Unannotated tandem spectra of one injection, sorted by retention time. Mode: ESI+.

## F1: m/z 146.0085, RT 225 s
mz=76.998 int=174
mz=86.002 int=389
mz=86.992 int=999
mz=88.966 int=97
mz=95.011 int=781
mz=95.998 int=198
mz=104.015 int=290
mz=105.048 int=205
mz=113.020 int=208
mz=116.005 int=102
mz=116.908 int=93
mz=116.975 int=254
mz=125.013 int=160
mz=138.981 int=153

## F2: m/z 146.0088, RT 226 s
mz=77.988 int=683
mz=79.021 int=472
mz=82.927 int=421
mz=89.907 int=456
mz=95.998 int=827
mz=103.951 int=220
mz=104.019 int=999
mz=116.008 int=495
mz=116.995 int=501

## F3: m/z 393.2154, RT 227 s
mz=79.019 int=42
mz=131.086 int=64
mz=145.066 int=75
mz=147.083 int=78
mz=157.068 int=43
mz=171.082 int=108
mz=187.112 int=787
mz=188.119 int=75
mz=199.113 int=93
mz=209.136 int=44
mz=213.129 int=97
mz=269.192 int=48
mz=315.197 int=999
mz=316.201 int=139

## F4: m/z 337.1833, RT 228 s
mz=101.952 int=100
mz=137.963 int=118
mz=139.970 int=80
mz=152.966 int=90
mz=155.985 int=125
mz=198.922 int=94
mz=213.103 int=99
mz=215.983 int=112
mz=220.973 int=178
mz=235.028 int=117
mz=259.011 int=83
mz=278.100 int=89
mz=319.230 int=109
mz=337.181 int=999

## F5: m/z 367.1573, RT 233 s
mz=76.927 int=643
mz=109.057 int=783
mz=137.058 int=676
mz=142.080 int=665
mz=143.082 int=999
mz=145.099 int=643
mz=146.073 int=607
mz=153.058 int=862
mz=189.051 int=955
mz=199.078 int=744
mz=228.114 int=981
mz=267.104 int=930
mz=285.111 int=597
mz=307.176 int=815

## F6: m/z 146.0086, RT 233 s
mz=70.957 int=419
mz=76.994 int=684
mz=86.002 int=871
mz=86.992 int=999
mz=95.009 int=486
mz=95.999 int=563
mz=104.015 int=759
mz=108.958 int=397
mz=116.908 int=173
mz=133.926 int=274
mz=134.920 int=862

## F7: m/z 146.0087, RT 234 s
mz=73.972 int=217
mz=76.997 int=327
mz=77.988 int=364
mz=86.003 int=238
mz=86.914 int=189
mz=87.999 int=355
mz=88.970 int=382
mz=91.057 int=196
mz=94.997 int=372
mz=95.011 int=999
mz=105.072 int=372
mz=106.925 int=141
mz=108.011 int=414
mz=117.058 int=274

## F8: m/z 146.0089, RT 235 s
mz=72.942 int=167
mz=78.013 int=202
mz=86.996 int=100
mz=89.041 int=119
mz=90.952 int=128
mz=95.011 int=999
mz=96.000 int=468
mz=100.997 int=130
mz=104.987 int=100
mz=117.909 int=161
mz=118.947 int=130
mz=138.977 int=120

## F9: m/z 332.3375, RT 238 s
mz=84.958 int=22
mz=85.107 int=42
mz=91.055 int=999
mz=91.077 int=39
mz=92.056 int=97
mz=120.963 int=42
mz=152.026 int=34
mz=159.016 int=35
mz=201.107 int=22
mz=240.226 int=47
mz=240.271 int=561
mz=241.271 int=54
mz=270.115 int=55
mz=271.991 int=27

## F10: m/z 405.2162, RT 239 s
mz=184.077 int=43
mz=201.152 int=70
mz=212.070 int=113
mz=214.088 int=54
mz=230.081 int=89
mz=256.096 int=43
mz=258.151 int=46
mz=283.157 int=141
mz=284.164 int=103
mz=300.161 int=130
mz=328.154 int=74
mz=345.192 int=132
mz=363.201 int=74
mz=405.210 int=999

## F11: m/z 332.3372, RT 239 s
mz=71.067 int=46
mz=87.079 int=25
mz=91.055 int=743
mz=92.055 int=37
mz=149.056 int=29
mz=183.116 int=50
mz=193.053 int=28
mz=203.169 int=29
mz=214.875 int=41
mz=236.985 int=32
mz=240.271 int=339
mz=255.047 int=17
mz=279.247 int=31
mz=332.334 int=999

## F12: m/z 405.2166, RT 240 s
mz=184.078 int=295
mz=186.057 int=225
mz=201.151 int=503
mz=212.071 int=644
mz=214.086 int=349
mz=215.093 int=274
mz=230.081 int=545
mz=233.143 int=255
mz=283.157 int=386
mz=284.165 int=384
mz=300.163 int=999
mz=328.149 int=378
mz=345.189 int=683
mz=363.196 int=339

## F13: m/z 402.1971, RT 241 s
mz=143.084 int=79
mz=158.064 int=70
mz=200.071 int=96
mz=201.152 int=138
mz=212.072 int=221
mz=226.095 int=130
mz=227.094 int=81
mz=230.084 int=129
mz=244.096 int=81
mz=283.162 int=100
mz=328.150 int=118
mz=342.172 int=258
mz=360.192 int=95
mz=402.193 int=999

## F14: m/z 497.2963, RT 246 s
mz=105.069 int=415
mz=107.086 int=582
mz=133.068 int=242
mz=135.082 int=999
mz=159.080 int=454
mz=163.075 int=623
mz=179.073 int=323
mz=215.103 int=305
mz=271.132 int=362
mz=293.155 int=271
mz=295.170 int=519
mz=311.164 int=296
mz=313.181 int=696
mz=329.174 int=306

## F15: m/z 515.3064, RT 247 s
mz=107.087 int=857
mz=117.071 int=442
mz=135.081 int=725
mz=149.096 int=433
mz=163.078 int=999
mz=163.113 int=356
mz=225.131 int=349
mz=255.139 int=947
mz=271.138 int=370
mz=293.151 int=360
mz=295.171 int=416
mz=311.169 int=420
mz=313.182 int=717
mz=329.174 int=416

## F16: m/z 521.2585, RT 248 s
mz=117.072 int=28
mz=174.155 int=30
mz=200.127 int=31
mz=309.152 int=38
mz=313.143 int=67
mz=331.132 int=43
mz=333.151 int=254
mz=334.156 int=73
mz=392.906 int=41
mz=419.180 int=61
mz=421.200 int=191
mz=433.199 int=75
mz=434.203 int=39
mz=521.256 int=999

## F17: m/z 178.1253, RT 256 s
mz=69.993 int=59
mz=91.055 int=999
mz=92.059 int=67
mz=95.019 int=91
mz=105.045 int=48
mz=116.009 int=43
mz=119.047 int=113
mz=127.007 int=52
mz=150.069 int=36
mz=160.073 int=37
mz=178.123 int=169

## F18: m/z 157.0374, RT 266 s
mz=74.935 int=65
mz=79.020 int=999
mz=80.021 int=97
mz=82.006 int=29
mz=86.002 int=39
mz=92.950 int=64
mz=95.009 int=118
mz=95.997 int=57
mz=102.944 int=26
mz=104.012 int=34
mz=110.957 int=43
mz=111.966 int=26
mz=115.964 int=101
mz=139.086 int=29

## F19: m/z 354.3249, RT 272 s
mz=77.002 int=512
mz=77.041 int=872
mz=79.019 int=999
mz=81.067 int=563
mz=85.050 int=833
mz=93.038 int=870
mz=97.045 int=597
mz=99.064 int=551
mz=100.996 int=458
mz=101.041 int=387
mz=108.092 int=531
mz=115.058 int=424
mz=310.343 int=429
mz=331.299 int=495

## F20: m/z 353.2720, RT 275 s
mz=75.026 int=606
mz=76.989 int=448
mz=79.014 int=530
mz=91.057 int=543
mz=93.039 int=429
mz=94.045 int=587
mz=95.019 int=612
mz=97.052 int=633
mz=113.077 int=933
mz=155.183 int=543
mz=245.228 int=461
mz=251.147 int=429
mz=311.169 int=524
mz=331.303 int=999

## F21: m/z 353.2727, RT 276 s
mz=75.011 int=50
mz=77.000 int=51
mz=77.041 int=46
mz=79.021 int=233
mz=97.049 int=44
mz=131.087 int=57
mz=147.086 int=42
mz=155.074 int=70
mz=156.076 int=35
mz=295.227 int=37
mz=295.283 int=74
mz=313.305 int=90
mz=331.304 int=144
mz=353.270 int=999

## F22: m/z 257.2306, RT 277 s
mz=81.069 int=196
mz=93.070 int=246
mz=105.070 int=999
mz=107.086 int=205
mz=119.086 int=362
mz=131.086 int=378
mz=147.122 int=210
mz=149.130 int=133
mz=154.066 int=170
mz=161.133 int=200
mz=175.146 int=463
mz=187.145 int=151
mz=201.161 int=145
mz=257.229 int=366

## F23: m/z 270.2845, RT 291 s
mz=92.950 int=348
mz=99.082 int=422
mz=132.086 int=398
mz=134.973 int=267
mz=135.969 int=148
mz=149.959 int=269
mz=182.101 int=999
mz=184.888 int=231
mz=190.895 int=143
mz=247.968 int=367

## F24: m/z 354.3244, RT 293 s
mz=77.004 int=274
mz=77.044 int=121
mz=79.020 int=999
mz=85.045 int=89
mz=97.032 int=125
mz=113.079 int=128
mz=117.074 int=116
mz=123.118 int=95
mz=129.075 int=119
mz=147.089 int=150
mz=156.028 int=99
mz=290.266 int=93
mz=313.293 int=136
mz=331.306 int=165

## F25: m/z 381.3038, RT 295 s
mz=74.939 int=173
mz=79.019 int=109
mz=86.060 int=226
mz=95.085 int=193
mz=111.081 int=115
mz=115.963 int=129
mz=132.989 int=49
mz=155.937 int=122
mz=184.885 int=92
mz=226.024 int=146
mz=264.850 int=84
mz=381.301 int=999

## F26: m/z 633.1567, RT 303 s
mz=91.056 int=17
mz=225.055 int=12
mz=227.046 int=7
mz=287.007 int=9
mz=300.063 int=9
mz=301.060 int=14
mz=302.066 int=8
mz=356.071 int=6
mz=357.075 int=8
mz=358.075 int=7
mz=371.176 int=7
mz=373.100 int=6
mz=375.100 int=11
mz=633.154 int=999

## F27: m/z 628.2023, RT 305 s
mz=73.046 int=338
mz=91.058 int=436
mz=223.064 int=470
mz=225.043 int=868
mz=283.031 int=228
mz=285.011 int=601
mz=299.062 int=808
mz=300.066 int=171
mz=303.019 int=177
mz=355.069 int=999
mz=356.076 int=187
mz=359.031 int=187
mz=371.104 int=777
mz=372.105 int=141

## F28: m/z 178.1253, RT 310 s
mz=78.030 int=91
mz=91.054 int=999
mz=119.049 int=351
mz=120.961 int=56
mz=133.989 int=56
mz=162.947 int=93
mz=178.122 int=181

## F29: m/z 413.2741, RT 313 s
mz=95.090 int=39
mz=100.113 int=51
mz=107.086 int=30
mz=119.090 int=89
mz=203.017 int=36
mz=260.034 int=39
mz=267.123 int=44
mz=275.126 int=35
mz=301.139 int=243
mz=302.146 int=38
mz=320.261 int=40
mz=339.256 int=61
mz=396.413 int=35
mz=413.270 int=999

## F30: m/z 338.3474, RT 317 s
mz=83.088 int=86
mz=97.100 int=115
mz=100.076 int=181
mz=109.101 int=77
mz=111.080 int=90
mz=121.104 int=84
mz=142.124 int=116
mz=153.123 int=102
mz=207.212 int=110
mz=240.235 int=155
mz=282.282 int=120
mz=303.306 int=140
mz=321.313 int=220
mz=338.345 int=999

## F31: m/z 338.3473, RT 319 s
mz=79.054 int=168
mz=81.069 int=165
mz=83.084 int=405
mz=93.070 int=252
mz=95.088 int=265
mz=97.101 int=194
mz=100.077 int=232
mz=111.080 int=195
mz=125.095 int=173
mz=135.116 int=137
mz=149.132 int=174
mz=303.307 int=337
mz=321.317 int=332
mz=338.343 int=999

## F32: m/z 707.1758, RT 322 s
mz=73.047 int=8
mz=91.057 int=11
mz=167.057 int=6
mz=223.066 int=9
mz=225.045 int=14
mz=301.055 int=14
mz=357.071 int=14
mz=359.033 int=6
mz=359.066 int=7
mz=363.030 int=6
mz=372.096 int=7
mz=375.095 int=9
mz=431.085 int=9
mz=707.173 int=999

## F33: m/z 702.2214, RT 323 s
mz=91.056 int=335
mz=167.056 int=252
mz=223.065 int=559
mz=225.044 int=880
mz=285.010 int=391
mz=297.081 int=198
mz=299.063 int=929
mz=300.063 int=320
mz=355.071 int=999
mz=356.073 int=272
mz=359.028 int=471
mz=371.103 int=669
mz=429.090 int=381
mz=445.119 int=273

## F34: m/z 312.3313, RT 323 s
mz=86.057 int=999
mz=114.089 int=585
mz=170.079 int=725
mz=206.938 int=682
mz=256.041 int=712

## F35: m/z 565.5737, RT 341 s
mz=281.296 int=151
mz=282.280 int=999
mz=283.285 int=179
mz=299.305 int=158
mz=300.307 int=44
mz=309.330 int=97
mz=310.313 int=863
mz=311.316 int=146
mz=327.339 int=225
mz=328.340 int=28
mz=565.571 int=228

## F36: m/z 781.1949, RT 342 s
mz=73.047 int=20
mz=91.055 int=21
mz=152.051 int=12
mz=167.055 int=12
mz=225.043 int=26
mz=226.045 int=12
mz=227.045 int=12
mz=300.061 int=13
mz=359.074 int=14
mz=362.028 int=14
mz=373.098 int=14
mz=447.113 int=12
mz=779.529 int=17
mz=781.192 int=999

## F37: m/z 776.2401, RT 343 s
mz=91.058 int=470
mz=167.056 int=294
mz=223.062 int=395
mz=225.043 int=636
mz=281.054 int=201
mz=285.011 int=806
mz=297.084 int=291
mz=299.063 int=910
mz=300.065 int=225
mz=355.070 int=999
mz=356.075 int=224
mz=359.028 int=517
mz=371.103 int=584
mz=429.091 int=267

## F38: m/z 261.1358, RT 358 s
mz=90.978 int=63
mz=107.053 int=65
mz=115.967 int=68
mz=124.941 int=71
mz=128.059 int=85
mz=133.075 int=61
mz=135.093 int=63
mz=152.984 int=75
mz=153.163 int=64
mz=175.999 int=65
mz=180.995 int=60
mz=194.012 int=158
mz=245.151 int=76
mz=261.133 int=999

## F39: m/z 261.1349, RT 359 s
mz=79.054 int=93
mz=81.041 int=57
mz=92.943 int=65
mz=115.059 int=62
mz=124.940 int=84
mz=131.088 int=51
mz=137.052 int=44
mz=146.073 int=45
mz=155.948 int=49
mz=161.098 int=143
mz=170.994 int=117
mz=173.000 int=46
mz=210.891 int=89
mz=261.132 int=999

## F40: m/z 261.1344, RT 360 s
mz=108.083 int=52
mz=115.957 int=49
mz=116.953 int=49
mz=119.052 int=40
mz=133.099 int=42
mz=152.983 int=41
mz=187.062 int=53
mz=189.004 int=40
mz=190.985 int=40
mz=192.879 int=80
mz=220.881 int=55
mz=228.898 int=123
mz=233.904 int=47
mz=261.130 int=999

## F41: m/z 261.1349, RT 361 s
mz=91.054 int=96
mz=92.947 int=84
mz=107.050 int=58
mz=124.939 int=59
mz=154.949 int=84
mz=162.979 int=129
mz=170.997 int=280
mz=172.953 int=55
mz=194.009 int=76
mz=210.887 int=88
mz=228.894 int=59
mz=233.005 int=58
mz=245.141 int=56
mz=261.133 int=999

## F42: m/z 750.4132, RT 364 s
mz=147.117 int=21
mz=269.096 int=22
mz=331.148 int=28
mz=333.070 int=23
mz=387.212 int=22
mz=693.350 int=140
mz=694.351 int=39
mz=695.359 int=33
mz=709.385 int=999
mz=710.386 int=359
mz=711.384 int=266
mz=712.382 int=37

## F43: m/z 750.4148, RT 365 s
mz=147.116 int=32
mz=487.187 int=39
mz=653.323 int=25
mz=693.353 int=125
mz=694.358 int=35
mz=695.349 int=36
mz=709.384 int=999
mz=710.388 int=356
mz=711.383 int=270
mz=712.384 int=25

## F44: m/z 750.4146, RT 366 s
mz=331.145 int=29
mz=333.070 int=21
mz=653.323 int=23
mz=693.354 int=94
mz=694.362 int=51
mz=695.357 int=52
mz=709.385 int=999
mz=710.387 int=347
mz=711.383 int=317
mz=712.386 int=31

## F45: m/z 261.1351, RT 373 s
mz=91.057 int=54
mz=93.070 int=47
mz=116.965 int=61
mz=128.063 int=89
mz=133.063 int=53
mz=147.081 int=74
mz=170.995 int=120
mz=180.992 int=94
mz=184.032 int=52
mz=186.087 int=50
mz=228.896 int=48
mz=238.879 int=54
mz=257.888 int=50
mz=261.133 int=999

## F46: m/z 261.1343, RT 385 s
mz=107.966 int=50
mz=115.058 int=49
mz=117.073 int=45
mz=133.095 int=47
mz=135.102 int=53
mz=142.079 int=44
mz=156.046 int=53
mz=170.995 int=215
mz=174.955 int=63
mz=180.990 int=57
mz=210.894 int=53
mz=220.883 int=46
mz=245.152 int=69
mz=261.131 int=999

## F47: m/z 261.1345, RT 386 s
mz=74.935 int=71
mz=91.055 int=67
mz=92.949 int=104
mz=108.059 int=60
mz=116.969 int=74
mz=119.090 int=55
mz=153.993 int=63
mz=161.101 int=107
mz=168.938 int=63
mz=172.005 int=73
mz=192.015 int=61
mz=194.018 int=99
mz=206.116 int=120
mz=261.131 int=999

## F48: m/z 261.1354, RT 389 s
mz=74.937 int=392
mz=91.055 int=336
mz=92.949 int=538
mz=105.071 int=348
mz=115.967 int=357
mz=147.079 int=544
mz=170.994 int=999
mz=171.996 int=503
mz=175.995 int=340
mz=189.006 int=505
mz=210.886 int=672
mz=212.016 int=336
mz=238.878 int=574
mz=243.090 int=375

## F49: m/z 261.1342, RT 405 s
mz=74.939 int=63
mz=91.052 int=33
mz=107.048 int=113
mz=121.064 int=42
mz=130.924 int=37
mz=133.066 int=50
mz=152.991 int=106
mz=161.098 int=78
mz=162.091 int=37
mz=170.994 int=63
mz=172.003 int=45
mz=194.012 int=42
mz=228.888 int=36
mz=261.131 int=999

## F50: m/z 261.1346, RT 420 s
mz=94.067 int=426
mz=110.962 int=387
mz=116.970 int=375
mz=135.051 int=336
mz=143.091 int=259
mz=146.080 int=327
mz=170.998 int=999
mz=174.841 int=483
mz=192.101 int=221
mz=194.015 int=297
mz=195.020 int=225
mz=215.898 int=307
mz=217.083 int=356
mz=228.905 int=274

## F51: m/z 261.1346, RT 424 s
mz=92.948 int=41
mz=93.070 int=40
mz=137.965 int=48
mz=145.070 int=67
mz=149.133 int=47
mz=152.987 int=64
mz=165.094 int=42
mz=170.996 int=113
mz=176.001 int=42
mz=193.978 int=39
mz=194.011 int=36
mz=206.129 int=48
mz=246.907 int=75
mz=261.132 int=999

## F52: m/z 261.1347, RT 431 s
mz=91.056 int=49
mz=108.079 int=32
mz=133.980 int=41
mz=146.074 int=34
mz=152.987 int=90
mz=156.089 int=38
mz=161.098 int=37
mz=176.010 int=54
mz=180.991 int=144
mz=204.006 int=37
mz=212.022 int=42
mz=228.891 int=69
mz=244.125 int=40
mz=261.131 int=999

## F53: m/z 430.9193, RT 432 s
mz=90.976 int=445
mz=91.982 int=42
mz=108.076 int=50
mz=108.990 int=46
mz=131.089 int=41
mz=158.965 int=999
mz=202.987 int=55
mz=216.064 int=40
mz=218.192 int=38
mz=226.953 int=869
mz=243.080 int=34
mz=269.105 int=38
mz=295.100 int=68
mz=371.175 int=91

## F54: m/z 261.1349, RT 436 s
mz=79.021 int=36
mz=91.054 int=36
mz=107.051 int=32
mz=122.922 int=31
mz=124.940 int=31
mz=128.064 int=35
mz=131.051 int=55
mz=140.931 int=31
mz=170.999 int=115
mz=194.011 int=47
mz=220.170 int=31
mz=246.907 int=57
mz=256.895 int=29
mz=261.131 int=999

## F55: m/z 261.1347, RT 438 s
mz=117.076 int=999
mz=121.093 int=265
mz=128.032 int=338
mz=144.978 int=298
mz=147.082 int=655
mz=156.977 int=486
mz=161.098 int=652
mz=162.951 int=312
mz=165.953 int=365
mz=170.993 int=916
mz=189.087 int=302
mz=194.014 int=543
mz=204.012 int=359
mz=228.075 int=264

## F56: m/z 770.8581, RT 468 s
mz=90.977 int=413
mz=158.935 int=21
mz=158.965 int=489
mz=226.952 int=999
mz=227.959 int=25
mz=294.942 int=55
mz=362.928 int=313
mz=363.934 int=36
mz=430.915 int=287
mz=498.904 int=111
mz=566.904 int=39
mz=702.861 int=40

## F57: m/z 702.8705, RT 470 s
mz=90.977 int=476
mz=158.965 int=587
mz=226.953 int=999
mz=294.938 int=114
mz=362.928 int=283
mz=430.917 int=197
mz=498.910 int=39

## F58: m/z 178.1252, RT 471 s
mz=72.936 int=63
mz=85.944 int=24
mz=87.942 int=35
mz=89.886 int=42
mz=90.945 int=29
mz=91.055 int=999
mz=117.937 int=37
mz=118.955 int=31
mz=119.050 int=160
mz=119.089 int=47
mz=119.847 int=70
mz=152.969 int=107
mz=153.958 int=22
mz=178.122 int=132

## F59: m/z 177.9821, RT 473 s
mz=79.021 int=150
mz=87.889 int=58
mz=90.947 int=142
mz=91.054 int=999
mz=91.962 int=48
mz=101.952 int=54
mz=118.943 int=42
mz=119.050 int=222
mz=120.946 int=59
mz=134.957 int=71
mz=149.984 int=41
mz=152.969 int=43
mz=168.964 int=57
mz=169.898 int=59

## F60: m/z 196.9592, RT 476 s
mz=89.914 int=116
mz=96.886 int=113
mz=100.945 int=106
mz=105.962 int=116
mz=107.950 int=105
mz=118.943 int=116
mz=134.956 int=999
mz=137.970 int=150
mz=146.995 int=136
mz=150.953 int=186
mz=152.968 int=425
mz=172.954 int=217
mz=174.966 int=158
mz=185.005 int=108

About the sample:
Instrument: Maxis II HD Bruker q-TOF
Sample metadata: run type: standard
Project: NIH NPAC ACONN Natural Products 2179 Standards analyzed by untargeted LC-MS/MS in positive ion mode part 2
